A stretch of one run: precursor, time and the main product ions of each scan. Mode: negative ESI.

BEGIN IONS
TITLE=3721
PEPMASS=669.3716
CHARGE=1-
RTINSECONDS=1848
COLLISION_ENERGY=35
198.190 8
242.253 73
281.185 9
298.147 100
299.222 9
315.255 25
353.338 19
370.278 18
426.242 25
469.544 6
540.282 6
598.630 7
651.416 16
652.418 9
END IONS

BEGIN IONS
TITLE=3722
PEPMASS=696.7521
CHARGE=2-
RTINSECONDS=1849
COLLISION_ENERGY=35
290.194 27
318.181 13
394.471 12
455.254 12
551.406 19
564.259 16
603.445 13
604.631 8
621.484 27
665.963 14
674.928 30
812.431 10
1103.413 100
1104.476 9
END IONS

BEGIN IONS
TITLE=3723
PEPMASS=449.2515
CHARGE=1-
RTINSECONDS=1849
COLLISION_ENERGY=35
212.150 8
301.247 3
318.220 6
407.368 31
432.365 100
END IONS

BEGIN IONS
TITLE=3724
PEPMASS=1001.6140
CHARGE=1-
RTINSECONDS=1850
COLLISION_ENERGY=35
417.274 7
435.415 33
571.509 7
616.544 8
662.503 11
742.978 8
743.623 40
745.652 11
783.694 13
826.552 41
827.630 53
842.561 9
870.641 100
984.647 7
END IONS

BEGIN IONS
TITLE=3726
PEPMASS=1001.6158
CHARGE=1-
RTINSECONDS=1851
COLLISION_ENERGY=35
435.415 32
488.333 10
571.381 8
616.562 12
662.647 16
742.724 8
743.641 40
745.493 8
826.591 34
827.643 60
842.545 14
870.530 100
983.611 7
984.641 9
END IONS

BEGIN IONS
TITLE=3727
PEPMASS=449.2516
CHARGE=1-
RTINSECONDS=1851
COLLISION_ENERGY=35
212.175 13
301.177 4
318.191 5
343.358 4
407.320 34
432.289 100
END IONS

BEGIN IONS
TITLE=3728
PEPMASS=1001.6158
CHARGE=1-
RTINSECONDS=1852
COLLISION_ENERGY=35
435.312 32
662.600 10
743.532 31
744.558 44
745.524 10
787.677 9
810.538 9
826.615 30
827.577 68
828.577 38
842.557 10
870.521 100
871.666 55
984.549 12
END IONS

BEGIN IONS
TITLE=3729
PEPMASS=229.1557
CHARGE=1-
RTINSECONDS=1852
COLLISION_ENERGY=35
116.029 33
130.082 12
185.138 100
END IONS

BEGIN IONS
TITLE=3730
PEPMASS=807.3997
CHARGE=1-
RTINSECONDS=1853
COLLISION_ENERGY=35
522.344 3
789.417 100
END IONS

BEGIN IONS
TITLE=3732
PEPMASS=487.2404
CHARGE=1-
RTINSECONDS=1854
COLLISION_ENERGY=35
340.337 33
358.223 54
449.377 7
469.348 100
END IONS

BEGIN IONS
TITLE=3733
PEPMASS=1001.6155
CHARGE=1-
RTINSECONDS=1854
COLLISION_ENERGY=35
435.397 52
546.490 8
571.514 8
582.511 9
662.594 17
743.439 64
744.553 10
745.574 9
787.609 10
826.610 40
827.613 57
842.646 14
870.587 100
984.721 9
END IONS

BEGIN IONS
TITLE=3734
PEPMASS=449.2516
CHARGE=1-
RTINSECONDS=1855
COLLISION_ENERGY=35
212.056 12
224.189 3
301.186 4
318.237 4
407.389 30
432.295 100
END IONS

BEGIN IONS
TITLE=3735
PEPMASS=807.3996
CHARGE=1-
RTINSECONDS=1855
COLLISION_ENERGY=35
522.467 3
789.436 100
END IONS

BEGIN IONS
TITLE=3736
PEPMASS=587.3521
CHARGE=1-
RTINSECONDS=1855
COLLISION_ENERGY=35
543.411 100
END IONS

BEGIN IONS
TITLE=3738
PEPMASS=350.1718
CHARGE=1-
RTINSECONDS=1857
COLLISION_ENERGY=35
200.071 4
275.159 100
306.323 36
END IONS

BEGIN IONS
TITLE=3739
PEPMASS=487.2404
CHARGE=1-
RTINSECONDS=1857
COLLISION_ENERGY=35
340.346 31
358.248 51
469.311 100
END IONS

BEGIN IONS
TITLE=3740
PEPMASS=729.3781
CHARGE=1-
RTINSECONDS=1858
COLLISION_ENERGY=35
336.208 3
354.284 20
372.277 4
451.282 9
469.358 34
693.584 3
711.393 100
712.427 4
END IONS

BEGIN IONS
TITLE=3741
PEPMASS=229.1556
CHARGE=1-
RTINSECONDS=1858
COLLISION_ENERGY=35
115.907 37
130.092 6
185.106 100
END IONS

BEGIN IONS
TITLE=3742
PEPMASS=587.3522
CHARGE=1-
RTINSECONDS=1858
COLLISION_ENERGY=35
543.423 100
END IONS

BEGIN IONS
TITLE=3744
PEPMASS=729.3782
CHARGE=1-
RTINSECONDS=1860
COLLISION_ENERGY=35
336.363 4
354.288 16
372.321 4
451.353 7
469.394 35
693.207 3
711.449 100
712.357 3
END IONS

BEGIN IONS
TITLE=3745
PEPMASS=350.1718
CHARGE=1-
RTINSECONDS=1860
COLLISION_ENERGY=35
200.159 4
275.224 100
306.280 42
END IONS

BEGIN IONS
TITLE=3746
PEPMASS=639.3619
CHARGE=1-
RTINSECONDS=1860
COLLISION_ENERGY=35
188.149 11
232.091 16
233.179 11
240.264 19
257.282 9
261.234 100
266.145 6
354.241 6
359.314 21
377.315 10
394.321 13
398.295 18
595.423 19
621.397 8
END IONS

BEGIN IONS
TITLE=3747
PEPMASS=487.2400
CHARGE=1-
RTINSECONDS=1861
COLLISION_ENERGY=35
340.368 33
358.270 46
469.286 100
END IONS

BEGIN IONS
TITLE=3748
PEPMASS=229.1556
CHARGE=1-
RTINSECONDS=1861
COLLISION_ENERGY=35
116.051 39
130.072 5
185.116 100
END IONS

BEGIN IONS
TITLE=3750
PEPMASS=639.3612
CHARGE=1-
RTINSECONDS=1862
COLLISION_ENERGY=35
188.109 8
232.198 17
233.156 11
240.250 16
257.293 11
261.154 100
266.012 10
337.258 6
359.284 21
377.274 7
394.328 14
398.182 14
595.421 17
621.442 10
END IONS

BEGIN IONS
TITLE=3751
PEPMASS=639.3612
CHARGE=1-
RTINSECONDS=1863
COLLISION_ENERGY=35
188.024 10
232.145 13
233.177 16
240.201 17
257.304 10
261.147 100
262.164 24
337.302 9
359.271 17
377.359 8
394.335 10
398.235 14
595.469 14
596.526 8
END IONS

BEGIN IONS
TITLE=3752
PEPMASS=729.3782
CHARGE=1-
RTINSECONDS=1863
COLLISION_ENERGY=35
336.235 4
354.309 22
372.299 4
451.231 10
469.360 33
600.412 3
693.400 5
711.402 100
712.339 6
END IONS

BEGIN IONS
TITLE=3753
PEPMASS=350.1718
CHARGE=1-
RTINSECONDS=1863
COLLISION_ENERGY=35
200.156 4
275.145 100
306.223 43
END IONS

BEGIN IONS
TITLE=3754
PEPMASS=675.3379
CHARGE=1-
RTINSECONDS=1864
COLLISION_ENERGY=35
639.546 100
657.874 4
END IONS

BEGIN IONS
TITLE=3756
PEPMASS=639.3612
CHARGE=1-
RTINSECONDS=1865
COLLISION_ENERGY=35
188.134 10
232.084 16
233.223 6
240.246 14
257.269 9
261.147 100
266.139 6
359.348 22
377.298 11
394.253 14
398.244 14
511.358 6
595.548 15
621.398 8
END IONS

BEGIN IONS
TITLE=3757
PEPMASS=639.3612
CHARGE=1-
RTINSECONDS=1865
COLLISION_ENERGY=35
188.089 11
232.148 18
233.212 11
240.216 16
257.186 10
261.127 100
262.172 15
359.295 19
377.271 10
394.361 10
395.362 6
398.294 13
595.409 16
621.508 7
END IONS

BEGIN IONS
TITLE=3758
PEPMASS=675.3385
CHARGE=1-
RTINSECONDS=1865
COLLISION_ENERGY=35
559.456 4
631.520 4
639.579 100
656.399 8
657.381 6
END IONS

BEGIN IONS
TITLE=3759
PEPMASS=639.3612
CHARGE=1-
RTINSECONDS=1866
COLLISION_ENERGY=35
188.177 14
232.098 27
233.151 25
240.193 24
241.171 13
261.203 100
262.163 85
263.107 15
359.289 13
360.326 27
395.343 16
399.245 13
596.464 25
622.495 13
END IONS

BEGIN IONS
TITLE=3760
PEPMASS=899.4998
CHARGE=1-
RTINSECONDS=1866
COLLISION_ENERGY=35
639.540 100
640.473 5
649.524 8
692.623 15
695.247 19
696.943 9
723.646 4
753.626 7
766.427 6
770.391 5
784.270 24
809.335 11
835.388 42
836.511 10
END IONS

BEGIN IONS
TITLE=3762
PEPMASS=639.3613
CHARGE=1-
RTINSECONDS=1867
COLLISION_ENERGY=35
188.191 9
232.161 16
233.126 12
240.264 16
257.192 8
261.153 100
262.223 14
359.281 18
377.268 7
394.341 10
395.338 6
398.275 14
595.469 10
621.469 6
END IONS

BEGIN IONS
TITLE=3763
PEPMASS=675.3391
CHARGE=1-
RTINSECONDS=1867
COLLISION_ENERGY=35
631.380 4
639.443 100
END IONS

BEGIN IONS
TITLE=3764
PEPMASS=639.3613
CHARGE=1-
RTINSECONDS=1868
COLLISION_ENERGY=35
188.120 10
232.127 17
233.067 18
240.144 22
241.230 14
261.131 100
262.152 85
263.265 13
359.280 15
360.307 25
395.367 17
399.294 18
596.470 23
597.625 9
END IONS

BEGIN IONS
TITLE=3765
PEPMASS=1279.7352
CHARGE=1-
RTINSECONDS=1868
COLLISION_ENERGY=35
579.283 5
638.174 9
639.444 100
640.669 5
852.488 7
1261.240 5
1261.844 4
END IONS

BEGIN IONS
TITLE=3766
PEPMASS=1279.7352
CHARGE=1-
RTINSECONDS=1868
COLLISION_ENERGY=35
639.409 100
END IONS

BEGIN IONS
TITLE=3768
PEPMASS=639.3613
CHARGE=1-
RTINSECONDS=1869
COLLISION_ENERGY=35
188.216 12
232.111 16
233.066 22
240.198 18
241.233 11
261.151 100
262.179 83
263.251 10
359.267 11
360.281 18
395.341 12
399.265 15
596.451 18
622.490 10
END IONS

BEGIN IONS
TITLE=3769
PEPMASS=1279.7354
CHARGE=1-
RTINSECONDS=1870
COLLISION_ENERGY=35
639.480 100
1017.734 21
1168.770 40
1234.889 17
END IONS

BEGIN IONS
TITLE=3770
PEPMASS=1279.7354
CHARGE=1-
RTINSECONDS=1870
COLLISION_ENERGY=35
639.428 100
END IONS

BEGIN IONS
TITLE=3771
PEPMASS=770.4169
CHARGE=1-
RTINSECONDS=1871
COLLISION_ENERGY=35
238.198 10
369.273 52
525.447 5
543.487 22
595.436 3
622.362 8
623.433 14
639.373 44
640.519 9
728.570 33
752.468 36
753.530 100
END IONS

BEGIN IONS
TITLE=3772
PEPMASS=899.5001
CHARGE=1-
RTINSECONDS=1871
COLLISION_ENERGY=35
611.662 26
636.494 16
639.544 100
640.571 10
696.410 34
720.488 33
753.612 11
767.774 12
770.867 10
784.550 59
835.357 91
853.368 36
855.621 20
881.281 20
END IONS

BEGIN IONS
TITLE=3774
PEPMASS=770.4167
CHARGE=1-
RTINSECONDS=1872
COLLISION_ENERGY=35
238.129 10
369.326 53
526.440 3
543.417 23
622.367 9
623.348 8
639.378 44
640.445 8
728.448 28
735.619 4
736.479 3
752.416 25
753.414 100
END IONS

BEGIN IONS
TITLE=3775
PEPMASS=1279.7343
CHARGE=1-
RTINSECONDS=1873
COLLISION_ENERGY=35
617.096 12
639.426 100
660.583 11
968.435 59
988.581 11
1052.736 46
1182.131 25
1189.498 81
1261.740 13
END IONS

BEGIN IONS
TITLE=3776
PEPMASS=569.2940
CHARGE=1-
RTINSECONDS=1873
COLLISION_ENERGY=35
436.351 37
440.298 5
454.343 100
533.346 6
551.334 94
552.237 3
END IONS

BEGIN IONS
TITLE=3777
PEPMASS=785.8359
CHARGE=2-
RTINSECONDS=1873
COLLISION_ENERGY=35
290.157 18
640.411 83
763.965 11
990.553 10
1281.521 100
END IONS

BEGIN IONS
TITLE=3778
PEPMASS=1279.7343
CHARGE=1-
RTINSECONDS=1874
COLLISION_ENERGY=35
639.533 100
1223.296 4
1262.857 3
END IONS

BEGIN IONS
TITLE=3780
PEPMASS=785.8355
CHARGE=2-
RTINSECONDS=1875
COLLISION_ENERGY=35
290.172 15
640.371 88
763.834 18
990.464 10
1281.464 100
END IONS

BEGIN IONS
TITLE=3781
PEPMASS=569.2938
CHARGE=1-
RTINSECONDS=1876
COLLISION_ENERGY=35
436.358 35
440.541 3
454.352 100
533.344 6
551.316 99
552.179 4
END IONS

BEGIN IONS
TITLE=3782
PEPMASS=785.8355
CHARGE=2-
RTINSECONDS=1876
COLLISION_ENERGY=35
290.112 20
640.382 81
641.018 24
763.915 12
776.917 4
990.478 6
1281.483 100
1282.594 31
END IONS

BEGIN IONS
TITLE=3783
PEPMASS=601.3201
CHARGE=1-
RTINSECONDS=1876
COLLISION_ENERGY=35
583.351 100
END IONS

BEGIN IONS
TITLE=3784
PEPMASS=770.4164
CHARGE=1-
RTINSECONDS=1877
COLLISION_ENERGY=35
238.202 11
369.289 45
399.450 4
525.365 6
543.527 23
622.305 11
623.445 8
639.353 46
640.446 13
710.796 6
728.490 24
735.391 5
752.283 38
753.535 100
END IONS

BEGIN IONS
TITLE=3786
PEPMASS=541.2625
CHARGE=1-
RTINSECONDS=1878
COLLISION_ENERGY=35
266.301 3
284.207 3
311.146 6
366.360 11
394.323 17
412.285 100
497.338 4
END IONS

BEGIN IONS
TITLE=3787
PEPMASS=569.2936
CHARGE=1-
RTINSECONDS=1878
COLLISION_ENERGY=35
436.447 31
440.441 5
454.356 99
533.291 5
551.349 100
552.395 4
END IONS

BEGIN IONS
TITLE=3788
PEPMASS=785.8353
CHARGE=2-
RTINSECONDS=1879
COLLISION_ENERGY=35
290.225 17
640.395 84
763.921 15
990.601 8
1280.984 7
1281.602 100
END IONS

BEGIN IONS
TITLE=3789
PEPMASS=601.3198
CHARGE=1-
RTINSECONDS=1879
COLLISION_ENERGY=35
583.332 100
END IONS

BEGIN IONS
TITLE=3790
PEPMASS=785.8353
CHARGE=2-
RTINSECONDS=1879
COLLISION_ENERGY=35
290.158 19
618.452 4
640.521 100
653.435 4
763.903 14
764.546 6
990.560 8
1281.490 95
1282.638 35
END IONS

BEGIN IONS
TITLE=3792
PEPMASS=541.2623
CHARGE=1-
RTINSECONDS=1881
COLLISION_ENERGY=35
284.264 6
311.256 6
351.369 4
366.261 11
394.335 18
412.273 100
END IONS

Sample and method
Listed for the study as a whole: food metagenome, blank sample
MS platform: LTQ-FT (Thermo Fisher Scientific)
Run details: organism: food metagenome; food: Cheese (Parmesan)
Data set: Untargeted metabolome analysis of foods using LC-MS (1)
